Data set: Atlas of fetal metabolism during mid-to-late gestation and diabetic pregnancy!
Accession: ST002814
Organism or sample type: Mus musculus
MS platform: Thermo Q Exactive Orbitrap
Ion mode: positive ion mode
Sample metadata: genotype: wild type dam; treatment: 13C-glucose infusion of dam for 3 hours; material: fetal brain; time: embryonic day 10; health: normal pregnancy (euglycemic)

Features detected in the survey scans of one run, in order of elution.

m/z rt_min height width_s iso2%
156.1382 23.01 1.5e4 27 -
222.1848 23.01 1.5e4 13 -
226.1796 23.01 1.5e4 24 -
165.1021 23.01 1.5e4 24 -
327.0772 23.01 1.5e4 20 -
299.3049 23.01 1.4e4 31 -
146.1173 23.01 1.4e4 27 -
241.0852 23.01 1.4e4 20 -
264.2066 23.01 1.4e4 17 -
184.1331 23.01 1.4e4 31 -
263.2113 23.01 1.4e4 17 -
230.1172 23.01 1.3e4 24 -
236.1640 23.01 1.3e4 13 -
201.1849 23.01 1.2e4 13 -
313.9824 23.01 1.2e4 85 -
182.1173 23.01 1.2e4 27 -
318.9380 23.01 1.2e4 45 -
247.1799 23.01 1.2e4 13 -
179.1064 23.01 1.0e4 20 -
223.1688 23.01 9.8e3 13 -
178.1225 23.01 9.7e3 21 -
171.1720 23.01 9.1e3 74 -
163.0751 23.01 8.8e3 34 -
181.1220 23.01 7.3e3 41 -
169.1333 23.07 7.2e4 27 -
236.0732 23.07 6.0e4 24 -
188.9574 23.07 5.6e4 24 -
190.9571 23.07 5.1e4 24 -
151.0865 23.07 3.6e4 24 -
180.1016 23.07 3.1e4 24 -
236.2005 23.07 2.2e4 17 -
433.3564 23.07 2.1e4 21 -
400.8866 23.07 2.1e4 71 -
245.2008 23.07 1.6e4 14 -
219.0471 23.07 1.6e4 17 -
154.1225 23.07 1.6e4 24 -
162.0912 23.07 1.6e4 24 -
179.1176 23.07 1.2e4 35 -
168.1381 23.07 1.1e4 161 -
122.0965 23.07 1.1e4 14 -
